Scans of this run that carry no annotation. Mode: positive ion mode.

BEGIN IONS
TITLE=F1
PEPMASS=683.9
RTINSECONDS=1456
220.5 37
268.9 73
284.7 58
291.9 50
320.8 154
354.7 199
358.4 222
365.0 80
379.5 133
380.8 263
381.5 531
428.8 999
444.7 143
488.7 74
END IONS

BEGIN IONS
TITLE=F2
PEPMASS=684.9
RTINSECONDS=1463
237.8 39
282.9 42
307.6 41
354.9 129
358.0 91
358.6 294
359.5 149
365.1 51
381.4 668
382.4 80
428.8 999
429.9 217
445.7 53
666.2 70
END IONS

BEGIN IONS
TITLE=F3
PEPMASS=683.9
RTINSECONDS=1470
284.6 45
291.8 91
309.2 80
349.2 76
354.9 135
358.5 414
364.5 82
365.5 111
372.1 66
380.7 113
381.4 429
418.5 43
428.8 999
441.4 112
END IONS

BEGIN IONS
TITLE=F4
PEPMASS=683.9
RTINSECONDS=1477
238.7 33
268.6 100
298.6 42
307.6 33
341.6 41
354.7 188
358.6 293
365.3 39
381.4 621
382.6 66
428.8 999
445.6 35
597.2 37
647.1 48
END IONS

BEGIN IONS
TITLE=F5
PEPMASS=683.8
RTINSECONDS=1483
284.7 168
298.4 57
308.2 73
312.4 57
325.1 66
354.9 403
358.4 338
361.0 82
381.0 332
381.7 356
428.8 999
441.1 69
625.0 55
652.1 68
END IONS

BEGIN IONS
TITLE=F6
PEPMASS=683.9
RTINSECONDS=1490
249.7 106
284.3 80
307.9 72
354.8 77
357.0 52
358.4 388
365.2 201
370.6 53
381.4 592
428.7 999
540.0 85
665.4 47
END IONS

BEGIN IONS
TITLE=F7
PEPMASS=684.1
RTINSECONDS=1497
291.6 40
325.1 41
342.4 67
354.9 192
358.5 165
364.6 37
365.2 33
380.3 48
381.4 310
428.8 999
488.7 56
684.4 42
END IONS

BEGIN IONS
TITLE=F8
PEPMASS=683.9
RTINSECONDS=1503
238.4 59
307.6 42
342.2 38
354.3 126
355.0 86
358.6 229
364.9 41
381.4 664
428.8 999
444.7 67
623.4 31
666.2 75
END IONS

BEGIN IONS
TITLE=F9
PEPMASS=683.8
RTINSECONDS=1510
325.1 48
342.2 40
354.8 154
358.6 342
365.5 47
380.4 36
381.4 899
428.1 46
428.8 999
683.7 58
END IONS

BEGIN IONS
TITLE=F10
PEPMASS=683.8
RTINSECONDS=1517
273.4 63
291.2 36
349.8 44
354.9 162
358.5 541
360.5 36
365.4 56
372.6 42
381.5 455
428.8 999
441.5 52
478.7 39
684.1 59
END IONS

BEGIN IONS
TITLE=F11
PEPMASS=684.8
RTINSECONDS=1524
247.8 36
284.9 48
294.7 47
322.2 53
354.6 120
355.6 33
358.6 234
359.5 49
380.7 32
381.4 397
382.3 140
428.8 999
429.9 119
479.9 31
END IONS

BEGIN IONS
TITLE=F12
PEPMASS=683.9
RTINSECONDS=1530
224.7 61
238.4 59
354.8 96
358.5 366
364.4 66
365.3 51
380.7 126
381.5 808
382.2 36
428.7 999
563.5 33
END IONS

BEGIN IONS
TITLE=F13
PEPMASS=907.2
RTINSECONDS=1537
356.7 226
362.6 492
430.6 781
498.5 295
534.0 142
566.4 852
634.4 477
644.1 235
702.5 852
714.3 184
770.5 999
771.3 193
838.3 459
907.5 166
END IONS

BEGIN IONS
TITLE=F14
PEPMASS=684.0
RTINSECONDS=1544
238.8 45
284.7 50
298.4 40
307.6 43
321.4 31
342.2 31
354.8 155
358.4 340
365.3 47
372.7 31
380.8 41
381.6 665
428.7 999
END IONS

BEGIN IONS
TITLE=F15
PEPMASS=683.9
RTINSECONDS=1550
307.8 37
354.8 115
358.4 288
365.3 114
380.6 66
381.5 523
382.7 42
428.7 999
441.4 59
END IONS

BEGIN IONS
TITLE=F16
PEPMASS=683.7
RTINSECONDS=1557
247.5 43
268.8 146
321.4 52
325.2 183
354.8 192
358.3 377
381.5 493
414.9 57
428.8 999
521.2 50
571.5 80
620.0 39
637.8 46
683.6 61
END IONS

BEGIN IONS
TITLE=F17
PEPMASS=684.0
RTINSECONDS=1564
294.8 44
307.8 55
354.8 164
358.6 229
365.3 42
381.5 660
428.8 999
END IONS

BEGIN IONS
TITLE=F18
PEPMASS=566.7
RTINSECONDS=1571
226.7 223
240.0 37
308.8 32
329.2 46
335.0 84
362.4 211
363.0 64
370.8 66
429.5 49
430.5 999
482.1 47
498.4 435
548.2 36
566.5 164
END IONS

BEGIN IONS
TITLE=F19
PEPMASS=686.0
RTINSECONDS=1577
327.2 146
343.0 190
354.7 125
358.4 183
359.5 302
360.6 261
381.4 385
382.5 329
383.5 363
428.7 755
429.8 999
430.8 665
446.5 235
481.1 180
END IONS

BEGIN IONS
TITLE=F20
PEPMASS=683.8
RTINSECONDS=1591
284.5 90
307.3 39
354.8 114
358.4 160
365.3 59
381.5 558
428.8 999
526.8 42
537.2 47
END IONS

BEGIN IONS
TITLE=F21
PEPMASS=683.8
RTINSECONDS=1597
291.7 34
309.3 31
321.1 39
354.8 115
358.4 285
363.8 32
365.4 38
381.4 792
428.8 999
END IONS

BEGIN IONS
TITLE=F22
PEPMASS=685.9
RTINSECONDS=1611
285.0 64
355.1 81
355.9 67
356.7 56
358.3 250
359.7 219
360.6 57
365.2 68
381.6 659
382.6 325
383.4 210
428.8 466
429.8 999
430.7 426
END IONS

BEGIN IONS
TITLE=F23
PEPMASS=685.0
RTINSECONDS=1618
238.5 36
307.6 65
321.3 53
354.8 222
355.8 47
357.5 38
358.6 315
359.6 170
365.2 157
381.4 426
382.4 220
428.8 999
429.8 585
548.8 52
END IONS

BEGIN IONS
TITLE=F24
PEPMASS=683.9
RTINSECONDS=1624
325.4 74
354.9 126
358.5 236
365.2 44
381.4 587
428.8 999
431.8 31
547.8 58
684.2 36
END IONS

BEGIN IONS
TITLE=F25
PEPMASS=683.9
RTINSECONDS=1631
247.6 31
266.8 39
307.6 58
321.8 54
342.3 99
354.9 136
358.3 311
380.8 42
381.5 756
428.7 999
569.0 39
END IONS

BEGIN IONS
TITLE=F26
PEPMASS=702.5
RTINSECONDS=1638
204.9 102
294.6 348
331.1 125
362.4 272
430.4 999
476.4 84
498.5 392
558.7 95
566.6 635
611.2 178
634.0 387
643.4 102
672.4 401
685.0 816
END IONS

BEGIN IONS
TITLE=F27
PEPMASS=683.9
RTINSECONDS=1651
307.8 43
354.8 223
357.9 53
358.6 360
365.3 92
381.4 755
428.8 999
441.2 76
END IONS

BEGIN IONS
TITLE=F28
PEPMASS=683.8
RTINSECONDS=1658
224.9 31
298.6 68
321.4 57
342.3 69
354.9 135
358.4 247
365.3 104
380.7 37
381.5 531
428.8 999
650.8 38
665.3 32
END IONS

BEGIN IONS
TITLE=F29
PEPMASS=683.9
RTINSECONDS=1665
307.5 36
325.0 52
354.9 63
358.4 177
365.2 43
378.9 31
381.5 732
428.7 999
END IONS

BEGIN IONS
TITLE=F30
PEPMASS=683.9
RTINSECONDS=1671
291.7 32
307.7 50
321.5 56
325.1 33
354.8 119
358.5 166
365.3 79
381.5 723
412.7 37
428.8 999
END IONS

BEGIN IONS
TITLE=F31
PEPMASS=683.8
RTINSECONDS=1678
222.6 48
238.4 53
325.4 64
354.9 108
358.4 301
365.5 140
380.4 45
381.4 713
428.8 999
488.8 178
546.6 33
684.1 90
END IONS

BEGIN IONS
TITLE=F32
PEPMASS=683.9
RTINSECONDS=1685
238.5 33
284.6 45
294.4 31
307.7 57
321.1 67
354.9 91
358.3 249
381.4 434
428.8 999
END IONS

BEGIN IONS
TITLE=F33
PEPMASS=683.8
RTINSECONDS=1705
298.7 40
307.6 101
321.4 63
354.8 207
358.5 281
367.5 35
381.5 640
382.4 42
428.8 999
488.7 48
509.9 48
528.2 84
END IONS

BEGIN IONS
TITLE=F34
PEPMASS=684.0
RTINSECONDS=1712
238.5 44
266.6 33
284.6 31
307.6 55
324.8 32
354.9 75
358.0 80
358.7 158
363.9 33
365.4 63
381.0 136
381.6 358
428.8 999
END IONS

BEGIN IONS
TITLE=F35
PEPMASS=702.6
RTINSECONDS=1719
276.8 177
353.3 161
362.3 196
426.0 98
430.4 731
498.4 191
538.7 114
566.5 565
634.6 999
671.3 261
674.0 268
684.9 318
695.8 126
702.8 264
END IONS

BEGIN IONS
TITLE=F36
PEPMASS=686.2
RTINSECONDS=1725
247.7 101
309.3 95
356.9 110
358.6 234
359.7 90
360.6 332
365.1 227
367.3 77
381.5 514
383.0 414
383.7 201
428.8 266
429.8 386
430.8 999
END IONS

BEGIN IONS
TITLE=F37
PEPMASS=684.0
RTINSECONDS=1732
291.8 37
307.8 90
341.8 34
354.8 144
358.6 312
365.3 95
381.4 664
428.7 999
END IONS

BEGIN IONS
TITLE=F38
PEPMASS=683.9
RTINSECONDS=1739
307.4 55
321.3 40
329.1 48
341.2 65
342.4 37
354.9 134
358.5 408
365.2 225
381.4 436
414.5 61
428.2 70
428.8 999
684.3 32
END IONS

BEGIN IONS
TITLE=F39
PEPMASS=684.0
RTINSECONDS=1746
201.0 31
284.8 35
321.7 50
325.0 69
354.7 71
358.6 265
365.1 142
381.4 429
428.8 999
501.0 36
615.3 41
END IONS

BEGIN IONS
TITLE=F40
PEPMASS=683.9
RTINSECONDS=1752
261.5 31
269.1 37
325.2 76
354.7 168
358.6 92
360.1 34
365.4 39
380.7 77
381.5 669
428.8 999
485.2 30
615.4 49
END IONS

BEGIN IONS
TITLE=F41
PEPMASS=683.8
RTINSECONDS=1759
261.5 164
298.4 42
321.6 46
354.6 85
358.6 77
364.8 64
369.0 42
381.4 473
385.7 47
428.8 999
446.1 44
608.9 43
665.1 42
683.6 47
END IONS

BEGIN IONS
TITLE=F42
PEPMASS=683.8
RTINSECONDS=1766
198.9 54
266.4 58
307.9 109
354.8 130
357.2 96
358.6 281
364.9 180
365.6 67
381.4 423
428.8 999
441.5 63
489.1 97
547.3 91
594.4 92
END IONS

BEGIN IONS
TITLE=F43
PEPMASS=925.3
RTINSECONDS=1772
344.9 279
556.0 216
587.9 275
646.1 297
646.9 356
651.4 273
674.3 222
689.8 423
798.4 310
811.5 275
820.5 314
857.5 217
893.4 259
925.4 999
END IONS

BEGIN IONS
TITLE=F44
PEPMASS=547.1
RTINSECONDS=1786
435.1 31
463.1 116
478.0 999
479.0 70
517.2 131
518.2 189
547.0 43
END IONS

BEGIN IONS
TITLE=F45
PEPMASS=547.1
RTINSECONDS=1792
357.3 55
463.1 132
478.0 999
479.0 159
515.9 66
517.6 206
518.4 87
547.1 42
END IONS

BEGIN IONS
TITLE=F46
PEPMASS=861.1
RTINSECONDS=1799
280.9 95
332.0 142
473.1 176
546.9 219
582.4 316
645.8 142
688.2 286
696.6 192
761.2 149
795.9 127
800.4 411
815.1 383
827.2 107
861.1 999
END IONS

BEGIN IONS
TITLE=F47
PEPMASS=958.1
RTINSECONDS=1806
647.1 279
648.0 354
649.1 86
677.7 219
679.0 999
679.9 402
754.1 75
822.0 82
891.3 65
912.8 78
925.3 163
928.1 87
939.1 110
957.7 595
END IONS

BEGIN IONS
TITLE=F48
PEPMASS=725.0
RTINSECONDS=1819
365.1 46
381.1 124
426.7 88
445.1 55
447.2 85
535.1 70
588.8 67
624.2 63
679.1 999
688.7 142
725.3 70
END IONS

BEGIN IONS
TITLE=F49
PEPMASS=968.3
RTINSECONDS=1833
643.1 973
644.1 365
688.9 999
690.0 276
968.5 50
END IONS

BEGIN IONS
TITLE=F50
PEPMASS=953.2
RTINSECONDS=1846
555.1 45
594.9 77
596.0 41
615.1 226
616.1 96
627.9 313
628.9 98
674.0 158
675.0 87
893.2 999
894.3 410
END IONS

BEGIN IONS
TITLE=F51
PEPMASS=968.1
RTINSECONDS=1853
643.1 984
644.1 293
688.9 999
689.9 258
END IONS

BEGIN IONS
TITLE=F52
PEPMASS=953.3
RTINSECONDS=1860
555.0 60
594.9 70
595.7 40
615.0 269
616.1 138
627.9 409
628.9 93
673.9 293
675.0 83
892.6 49
893.3 999
894.2 559
END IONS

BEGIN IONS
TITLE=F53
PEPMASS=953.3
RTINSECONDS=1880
555.0 39
595.4 39
615.1 239
616.1 99
627.9 395
628.9 131
673.9 225
674.9 105
893.2 999
894.2 508
END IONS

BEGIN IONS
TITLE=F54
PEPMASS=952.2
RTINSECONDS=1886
555.1 62
594.6 33
595.4 63
615.1 388
627.9 341
673.9 206
893.2 999
END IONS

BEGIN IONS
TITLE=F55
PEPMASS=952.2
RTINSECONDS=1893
555.0 82
594.8 52
595.4 50
615.1 342
627.9 292
673.9 162
893.2 999
952.3 44
END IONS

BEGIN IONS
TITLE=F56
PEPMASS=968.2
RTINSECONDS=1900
643.1 947
644.1 353
689.0 999
689.9 276
968.5 32
END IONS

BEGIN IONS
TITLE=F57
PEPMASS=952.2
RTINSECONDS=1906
555.1 97
594.4 32
595.3 58
615.1 337
627.9 276
673.2 31
673.9 145
893.2 999
END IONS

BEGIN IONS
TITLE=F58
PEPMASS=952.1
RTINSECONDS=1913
555.0 75
595.1 48
615.1 370
628.0 294
673.2 47
673.9 132
893.2 999
952.0 76
END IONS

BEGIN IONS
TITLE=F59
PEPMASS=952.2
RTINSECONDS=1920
555.1 59
595.2 63
615.1 275
627.9 331
673.8 161
893.2 999
952.6 45
END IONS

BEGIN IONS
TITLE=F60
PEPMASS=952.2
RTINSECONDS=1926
555.0 57
593.9 31
595.1 77
615.1 347
627.8 344
673.1 44
673.9 124
893.2 999
END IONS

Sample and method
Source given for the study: six distinct collections of cyanobacteria
Mass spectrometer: LCQ Classic
Preparation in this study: Cyanobacterial extracts fractionated into nine fractions by polarity; LC-MS/MS on an LCQ Classic.
Fraction: D
Data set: Molecular networking as a dereplication strategy-Figure 3
